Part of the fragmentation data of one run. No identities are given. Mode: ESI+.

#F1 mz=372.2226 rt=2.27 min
110.1277=5 117.0915=10 133.0856=100 177.1120=12 181.0491=7 247.1223=6 274.7354=6 285.0085=23 286.0083=50 327.2032=9

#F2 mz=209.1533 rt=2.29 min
107.0858=21 109.0650=22 109.1013=22 121.0650=16 121.1013=21 123.0805=100 125.0961=18 133.1012=43 135.0803=19 149.0596=16 149.1324=23 151.1116=83 153.0907=23 167.1429=20 173.1323=23 177.0543=28 191.1429=19 209.1533=41

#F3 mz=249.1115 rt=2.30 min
129.0698=5 131.0854=10 143.0855=3 144.0569=2 157.0643=5 159.0803=22 161.0959=12 171.0801=5 173.0594=2 187.0751=22 189.0907=12 199.0753=4 204.0778=10 216.0778=4 219.1012=3 221.1164=4 231.1011=10 249.1114=100

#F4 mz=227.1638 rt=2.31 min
107.0858=17 109.1014=100 119.0857=9 121.1012=16 123.0805=50 125.0961=34 127.0755=10 127.1118=31 133.1011=21 135.0802=10 149.1323=18 151.1116=67 165.0544=11 167.1427=11 169.1222=10 173.1323=19 191.1428=21 209.1535=39

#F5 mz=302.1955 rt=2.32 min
123.0803=5 127.0755=54 133.1013=6 139.1115=6 141.0913=11 149.0962=5 153.0911=6 167.1062=27 171.1164=6 189.1269=22 191.1060=19 197.1172=13 207.1376=14 209.1169=100 231.1374=30 245.0693=6 249.1480=77 267.1588=74

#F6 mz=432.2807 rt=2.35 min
109.0652=4 133.0860=100 177.1118=17 249.1095=6 261.0415=10 262.0444=10

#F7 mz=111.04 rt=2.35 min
111.0444=46 111.0807=100

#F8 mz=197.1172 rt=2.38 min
105.0339=18 105.0702=18 107.0493=30 107.0858=14 109.0649=24 109.1013=27 119.0857=21 127.1117=10 133.1011=53 137.0595=14 137.0960=35 143.0855=16 151.0751=17 151.1115=35 161.0959=60 161.1325=10 179.1064=100 197.1176=26

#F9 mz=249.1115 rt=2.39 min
129.0699=6 131.0855=10 145.0648=3 157.0647=6 159.0803=24 161.0958=9 171.0802=5 173.0594=3 187.0752=25 189.0907=14 199.0751=5 204.0779=11 216.0780=4 219.1008=3 221.1170=4 227.1035=3 231.1013=9 249.1120=100

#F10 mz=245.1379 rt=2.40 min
107.0858=20 109.1014=3 111.0806=3 121.1014=10 125.0962=100 135.0805=10 135.1166=3 139.1116=6 143.1067=5 153.0909=9 163.1114=6 171.1014=21 181.1216=3 189.1119=64 199.0442=4 227.0585=8 227.1274=30 245.1379=48

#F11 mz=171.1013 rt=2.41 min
101.0600=1 101.0966=7 105.0698=3 107.0857=70 109.0649=4 109.1018=1 111.0447=1 111.0807=10 117.0700=3 125.0961=100 135.0804=11 139.0386=5 153.0906=7 171.1016=3

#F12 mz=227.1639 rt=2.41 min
107.0858=14 109.1014=100 119.0856=8 121.1012=18 123.0805=41 123.1168=8 125.0961=38 127.0752=9 127.1117=33 133.1011=20 149.1323=22 151.1116=62 167.1427=9 169.1221=11 173.1323=19 189.1117=8 191.1428=21 209.1534=37

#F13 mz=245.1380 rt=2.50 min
107.0857=18 109.1014=4 111.0806=3 121.1012=6 125.0961=100 135.0804=9 135.1168=3 139.1115=3 143.1061=5 145.1013=2 153.0907=8 163.1114=4 171.1013=24 189.1118=57 199.0442=3 227.0579=5 227.1273=27 245.1377=40

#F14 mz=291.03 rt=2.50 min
105.0337=28 105.0701=2 116.9663=6 123.0804=2 149.0594=4 163.1115=1 187.0077=3 202.9807=3 204.9972=3 219.0136=2 220.9921=38 247.0076=100 250.0424=3 261.0230=10 263.1165=3 268.0535=6 273.0231=51 291.0338=45

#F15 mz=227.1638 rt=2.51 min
107.0857=11 109.1014=100 119.0856=5 121.1013=13 123.0805=32 123.1169=7 125.0962=17 127.0753=10 127.1118=28 133.1011=15 137.0959=5 149.1323=16 151.1116=61 167.1428=9 169.1220=13 173.1322=14 191.1427=20 209.1534=30

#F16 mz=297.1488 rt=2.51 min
107.0493=35 131.0490=17 132.0571=8 133.0647=73 199.0751=19 209.0961=6 211.0751=41 219.0802=8 221.0957=7 223.0752=38 223.1108=19 225.0905=12 233.0959=9 237.0905=100 251.1062=18 251.1426=11 261.1267=49 279.1371=80

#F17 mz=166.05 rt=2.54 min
100.9912=7 105.0338=100 106.0372=6 114.9710=2 116.9662=4 119.0017=12 124.0859=2 137.0121=3 139.9818=3 141.9782=2 142.9665=7 142.9788=8 143.0012=6 145.0171=16 161.0121=11 163.0276=57 164.0309=1

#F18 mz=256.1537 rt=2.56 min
105.0338=100 106.0369=10 119.0019=2 133.0285=7 134.0304=3 143.0359=47 145.0170=7 149.0597=16 152.0412=14 163.0277=55 171.0333=2 171.0488=5 181.0380=8 197.0126=9 227.0590=15 237.0639=3 245.0455=3 245.0692=47

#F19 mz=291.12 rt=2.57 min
105.0337=28 105.0699=2 116.9663=5 149.0595=4 187.0079=2 202.9809=4 204.9971=2 210.1567=3 219.0127=2 219.0902=2 220.9921=40 247.0076=100 250.0433=2 261.0233=11 263.1159=2 268.0536=4 273.0230=52 291.1199=57

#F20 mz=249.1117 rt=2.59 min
129.0699=7 131.0855=11 141.0698=3 143.0854=3 145.0648=3 157.0646=6 159.0802=27 161.0959=10 171.0801=7 173.0592=3 187.0751=26 189.0907=14 199.0751=5 204.0777=14 216.0779=4 221.1166=6 231.1010=12 249.1117=100

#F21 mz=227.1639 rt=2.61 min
107.0857=15 109.1014=24 121.1012=13 123.0805=20 125.0961=100 127.1117=7 133.1010=9 135.0802=7 149.1326=5 151.1116=27 153.0908=9 163.1116=6 167.1066=5 171.1013=8 173.1320=8 189.1119=20 191.1427=11 209.1536=20

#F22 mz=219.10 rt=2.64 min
100.9912=3 105.0338=100 106.0370=3 119.0015=5 131.0854=5 143.0358=12 145.0170=9 149.0596=13 157.0645=3 159.0802=7 163.0276=46 174.0674=7 175.0753=3 181.0381=8 189.0908=19 197.0115=5 201.0908=9 219.1013=22

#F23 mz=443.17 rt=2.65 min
105.0336=14 149.0595=60 187.0077=9 220.9920=4 229.0439=2 233.0780=100 247.0077=20 265.0551=1 273.0230=76 273.0712=2 283.0651=1 291.0337=70 295.1015=5 301.1222=1 303.0681=4 319.1313=2 321.0769=2 339.0906=6

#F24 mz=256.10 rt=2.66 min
100.9912=2 105.0338=100 106.0371=5 119.0018=4 134.0304=5 143.0358=45 145.0170=11 149.0595=12 152.0411=10 163.0276=54 171.0490=7 181.0380=10 197.0117=7 205.0790=2 215.0230=2 227.0585=15 237.0638=5 245.0692=44

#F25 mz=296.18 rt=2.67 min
102.0679=43 105.0338=18 111.0731=7 124.0805=17 133.0859=100 177.1120=17 179.0018=7 180.0048=10 181.0490=4 197.0118=25 198.0155=29 210.1205=7 215.0225=10 216.0257=11 229.0439=5 267.0527=4 268.0571=31 286.0684=5

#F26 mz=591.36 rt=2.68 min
117.0906=1 131.0701=5 133.0859=100 149.0594=2 175.0970=1 177.1121=12 199.0906=1 235.0704=1 267.1180=1 295.0620=1 305.1405=1 307.1503=19 309.1677=1 447.3465=4 575.0618=1

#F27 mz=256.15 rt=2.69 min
100.9911=2 105.0337=100 106.0370=6 119.0017=3 134.0302=4 143.0357=51 145.0170=14 149.0595=14 152.0411=11 163.0275=56 171.0484=8 181.0383=12 197.0119=8 215.0218=3 227.0587=13 237.0639=6 245.0692=46 246.0726=3

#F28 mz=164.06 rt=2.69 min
100.9913=1 105.0338=6 106.0370=4 113.9637=1 116.9664=15 117.9662=24 119.0012=1 120.0052=1 123.0442=6 132.0526=2 139.9820=31 140.9818=100

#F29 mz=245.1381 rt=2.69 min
107.0858=18 109.1015=4 125.0961=100 135.0804=11 143.1064=4 144.8635=1 153.0908=8 153.8093=1 171.1014=35 189.1117=51 227.0598=2 227.1271=27 245.1379=38

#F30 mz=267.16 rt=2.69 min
101.0599=7 111.0805=6 121.1013=9 123.0805=12 125.0598=10 141.0909=6 149.0960=11 163.1114=7 167.1064=15 189.1270=14 191.1064=20 197.1171=6 207.1376=13 209.1169=100 231.1376=15 249.1112=8 249.1481=32 267.1571=31

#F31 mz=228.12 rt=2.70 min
105.0337=27 107.0858=2 108.0891=2 121.1012=1 122.1047=1 125.0961=5 126.0993=6 132.0617=3 136.0842=1 149.0595=100 164.1148=1 172.1054=2 189.1114=2 190.1149=5 207.0535=1 219.0903=4 223.0750=3

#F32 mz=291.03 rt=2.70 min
105.0337=25 105.0703=3 116.9664=5 149.0594=4 175.0639=3 202.9807=3 204.9975=2 219.0902=7 220.9921=40 245.1050=5 247.0076=100 250.0426=4 261.0234=9 263.1162=11 268.0537=8 273.0231=51 273.1846=2 291.0337=49

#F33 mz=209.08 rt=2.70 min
105.0337=22 105.0702=20 106.0415=19 107.0857=28 109.0650=56 111.0442=22 121.0648=39 121.1012=25 123.0804=21 125.0597=28 133.1010=34 135.1166=23 145.1010=72 149.0595=57 149.0959=24 163.1115=83 177.0543=43 191.1063=100

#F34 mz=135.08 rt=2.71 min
105.0339=1 105.0453=1 105.0702=5 107.0494=7 107.0857=55 109.0649=2 109.1014=2 115.0546=4 117.0701=14 119.0602=1 119.0855=2 135.0803=100

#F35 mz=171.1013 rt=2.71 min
101.0599=3 101.0964=9 105.0702=4 107.0858=70 109.0652=1 111.0805=7 117.0701=4 125.0961=100 135.0802=11 153.0906=3

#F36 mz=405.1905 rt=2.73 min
103.0545=2 107.0493=5 131.0491=6 133.0647=4 137.0595=3 147.0437=2 151.0752=4 161.0595=9 163.0751=18 167.0701=100 175.0750=2 179.0700=2 181.0856=6 187.0751=3 193.0857=23 219.1011=3 323.1267=3 405.1867=7

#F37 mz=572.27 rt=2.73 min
131.0491=3 151.0751=5 161.0594=6 163.0751=25 167.0700=100 177.0907=5 179.0699=5 181.0496=3 181.0856=10 187.0750=3 193.0857=35 201.0906=3 219.1012=3 233.1168=7 237.1118=5 323.1272=6 355.1533=10 387.1797=3

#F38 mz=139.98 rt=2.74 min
116.9663=100 122.1048=1 125.0234=3 139.9820=66

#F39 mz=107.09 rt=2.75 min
105.0450=11 105.0701=100

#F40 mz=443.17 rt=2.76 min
105.0337=12 135.0805=1 149.0595=46 187.0080=6 220.9920=4 229.0446=1 233.0780=100 247.0076=16 273.0231=60 273.0715=2 291.0337=56 295.1014=4 301.1215=1 303.0647=2 319.1333=1 339.0913=6

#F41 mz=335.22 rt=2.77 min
102.0678=6 105.0338=100 106.0370=3 133.0860=16 145.0167=5 149.0596=17 163.0275=17 177.1116=3 179.0012=3 197.0115=12 207.0538=34 215.0222=3 230.0697=75 251.1244=6 267.0533=36 277.1393=4 285.0645=10 317.1723=6

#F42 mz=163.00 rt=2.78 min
100.9913=5 105.0337=10 107.0860=1 116.9663=27 119.0016=7 135.0803=1 137.0120=2 139.9820=100 145.0168=2 145.0647=1 145.1011=1

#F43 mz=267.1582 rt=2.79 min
105.0337=19 107.0858=17 109.0650=20 121.1012=19 123.0805=23 125.0962=20 149.0960=17 167.1065=18 181.1218=20 189.1271=28 191.1062=36 197.0122=17 207.1377=25 209.1170=68 231.1376=37 249.1110=21 249.1480=50 267.1562=100

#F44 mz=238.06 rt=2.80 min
105.0337=100 105.0699=2 106.0372=3 116.9664=2 128.9630=1 139.9821=2 149.0596=57 150.0632=2 150.9839=18 163.0276=2 176.9995=3 182.9738=5 194.9735=5 195.0099=2 200.9844=2 212.9841=18 215.0391=10 220.9891=10

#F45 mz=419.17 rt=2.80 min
107.0493=8 145.0648=6 167.0701=46 173.0595=32 187.0753=7 190.0615=8 203.0697=5 205.0857=40 217.0856=41 247.0966=16 263.1064=6 291.1011=8 315.0857=48 323.1263=7 330.1092=100 343.1168=12 351.1223=9 383.1484=15

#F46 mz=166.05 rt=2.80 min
100.9913=8 105.0338=100 106.0371=7 119.0017=11 137.0121=2 142.9665=2 142.9785=3 145.0170=15 161.0120=1 163.0275=58 164.0308=2

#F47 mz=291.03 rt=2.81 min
105.0337=27 105.0702=2 107.0859=1 109.0650=1 116.9664=5 149.0596=3 163.1116=1 187.0079=2 202.9809=3 204.9971=3 219.0127=2 220.9921=41 228.9958=2 247.0077=100 261.0233=9 273.0232=51 273.1838=2 291.0338=44

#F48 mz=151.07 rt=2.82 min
105.0337=68 105.0702=2 106.0371=54 107.0396=100 107.0858=4 109.0653=3 133.1013=4

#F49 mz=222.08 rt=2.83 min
103.0242=5 105.0337=100 106.0370=2 121.0347=2 147.0500=20 149.0596=24 162.0914=1 165.0607=8 176.1067=2 181.0344=9 191.0762=32 192.0780=2 199.0449=8 207.0500=15

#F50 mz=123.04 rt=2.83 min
105.0337=100

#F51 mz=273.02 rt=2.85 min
105.0337=52 105.0704=2 116.9664=9 121.1015=1 149.0598=1 150.0632=1 187.0079=2 202.9812=5 204.9975=4 219.0122=4 220.9921=65 228.9970=2 229.0445=5 247.0077=100 261.0233=13 265.0183=2 273.0232=25

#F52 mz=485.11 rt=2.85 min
105.0337=17 106.0371=1 149.0596=100 150.0629=12 151.0650=3 247.0084=2 249.0050=3 273.0227=4 275.0216=5 291.0329=4 293.0327=4 361.0748=3 363.0772=2

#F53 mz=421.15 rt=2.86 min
123.0441=3 149.0596=4 167.0701=4 183.0650=9 193.0860=1 197.0120=3 211.0637=7 215.0219=2 229.0744=100 233.1158=1 247.0850=42 249.1117=4 267.0528=6 285.0638=2 299.1161=3 317.1274=2 421.1540=17

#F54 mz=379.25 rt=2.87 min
102.0679=32 111.0732=4 117.0911=2 123.0805=2 124.0807=17 131.0701=4 133.0859=100 134.0892=2 146.0938=7 155.0980=5 175.0964=3 177.1120=19 181.0491=2 209.1167=5 221.1385=2 239.1488=2 361.1613=2 361.1995=2

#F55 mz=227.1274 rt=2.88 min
107.0858=31 109.1014=27 111.0443=28 119.0857=26 121.0285=100 121.1013=96 123.0804=35 125.0961=20 135.1168=59 139.1116=29 145.1010=35 151.1115=23 153.1273=23 163.1115=83 165.0545=35 181.1220=38 191.1066=22 227.1269=38

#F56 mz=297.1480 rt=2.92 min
103.0544=5 105.0702=7 107.0494=44 131.0491=28 132.0569=14 133.0647=100 149.0596=5 159.0803=5 177.0908=5 185.0959=4 199.0751=14 211.0752=19 223.0753=6 225.0907=9 237.0906=28 251.1065=4 279.1374=29 297.1478=4

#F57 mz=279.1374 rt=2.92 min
103.0543=6 107.0493=23 117.0700=9 129.0697=4 131.0491=27 132.0569=18 133.0647=7 135.0803=9 149.0231=30 185.0960=5 199.0751=21 211.0750=71 223.0751=13 225.0906=100 237.0906=68 251.1062=8 261.1263=7 279.1353=73

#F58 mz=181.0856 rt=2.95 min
105.0337=100 107.0856=4 110.0366=2 111.0806=4 121.0650=3 121.1012=8 123.0441=38 125.0596=2 135.0804=7 135.1166=4 139.9818=5 142.0258=2 145.1010=2 153.0543=1 163.0751=6 163.1115=5 171.0648=8 181.0851=10

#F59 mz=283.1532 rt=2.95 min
101.0599=23 107.0493=39 107.0858=15 119.0857=18 123.0804=15 135.1166=23 137.0959=24 145.1011=19 149.0232=25 163.1114=45 165.0907=33 183.1013=51 205.1221=49 223.1323=71 227.1275=23 247.1323=57 265.1429=93 283.1507=100

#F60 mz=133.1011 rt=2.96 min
103.0544=4 105.0701=99 115.0541=2 131.0543=1 131.0854=7 133.1011=100

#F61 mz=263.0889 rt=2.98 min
107.0494=3 107.0858=3 109.0652=2 109.1013=2 123.0805=3 133.1011=3 157.1009=3 159.1164=3 161.0958=3 164.1152=5 175.1113=2 182.1254=5 192.1096=12 210.1203=2 228.1309=10 231.0624=100 245.1540=5 263.0886=40

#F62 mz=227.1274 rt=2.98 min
107.0857=20 109.1013=17 111.0442=54 111.0806=18 119.0855=10 121.0284=87 121.1012=32 135.1167=57 145.1009=31 149.0960=9 153.1271=43 163.1114=100 165.0544=30 173.0957=12 181.1220=62 191.1064=24 209.1168=14 227.1273=42

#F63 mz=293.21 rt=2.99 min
105.0701=57 107.0858=89 109.0650=55 109.1013=55 119.0856=76 123.0805=100 125.0961=75 127.1116=75 133.1010=78 135.0802=58 135.1167=63 147.1167=81 149.0958=83 153.0907=65 159.1166=45 165.1271=48 171.1163=50 275.2001=66

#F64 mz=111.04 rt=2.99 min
111.0443=55 111.0806=100

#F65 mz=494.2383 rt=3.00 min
107.0498=1 127.0395=1 133.0861=2 197.0593=4 199.0752=4 211.0751=13 213.0909=6 223.0750=21 225.0907=5 233.0961=1 237.0906=26 238.0982=2 250.0990=2 251.1063=15 251.1421=2 261.1268=15 279.1375=100 297.1479=92

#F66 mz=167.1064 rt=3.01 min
102.9707=11 105.0338=14 105.0700=13 107.0494=10 107.0858=64 109.0650=46 121.1013=100 123.0806=15 125.0962=17 125.9865=8 131.0854=36 139.1116=10 143.9748=11 149.0229=13 149.0598=11 149.0959=75 149.1322=14 167.1065=95

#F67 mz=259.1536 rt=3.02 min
101.0601=3 105.0703=2 107.0858=6 111.1170=11 119.0857=3 121.1013=70 125.0964=3 131.0853=6 139.1116=100 149.0959=11 157.1221=4 167.1062=4 185.1171=12 203.1274=64 215.1277=2 218.9958=2 241.1420=7 259.1533=34

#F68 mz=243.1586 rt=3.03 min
107.0857=25 109.0649=22 109.1014=23 111.0807=19 121.1013=23 123.0805=34 123.1169=82 133.1011=100 139.1117=37 151.1116=22 161.0959=25 165.1271=33 173.1319=36 191.1427=23 197.0118=31 207.1377=25 225.1464=20 243.1575=27

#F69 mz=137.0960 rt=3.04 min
107.0858=4 109.0650=9 109.1014=50 117.0701=2 119.0856=34 122.0361=1 137.0959=100

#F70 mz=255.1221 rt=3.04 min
105.0337=19 107.0858=1 121.0285=7 123.0805=4 133.1011=1 141.0908=10 149.0596=100 151.0752=4 151.1115=1 169.0857=38 179.0701=4 191.1426=2 209.1533=5 219.1383=1 237.1475=1

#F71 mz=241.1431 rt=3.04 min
107.0856=12 119.0857=8 121.1012=50 123.0809=12 123.1169=25 125.0962=8 137.0958=10 139.1116=65 149.0956=10 167.1061=8 181.1225=12 185.1167=8 194.9431=33 203.1275=42 205.1217=8 217.9590=15 223.1322=12 241.1427=100

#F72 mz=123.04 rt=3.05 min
100.0246=5 105.0338=100 105.0702=4 107.0491=1 108.0572=2 116.9664=4 117.9662=9 121.1013=2

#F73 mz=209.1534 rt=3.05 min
107.0858=42 109.0650=22 109.1014=98 111.0806=36 121.0649=28 121.1013=28 127.0754=38 133.1011=67 135.0804=23 135.1167=36 145.1010=33 149.0596=32 151.1115=36 153.0908=100 163.1115=38 173.1322=32 177.0544=36 209.1532=28

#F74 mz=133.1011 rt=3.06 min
103.0545=4 105.0702=88 115.0544=4 131.0851=7 133.1011=100

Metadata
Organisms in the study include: Homo sapiens, Felis catus
Mass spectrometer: qExactive
Extract: 70% methanol swab extract
Method: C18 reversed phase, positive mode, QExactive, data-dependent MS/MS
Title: Fermentation Festival Samples GNPS
Tags: Fermentation
MassIVE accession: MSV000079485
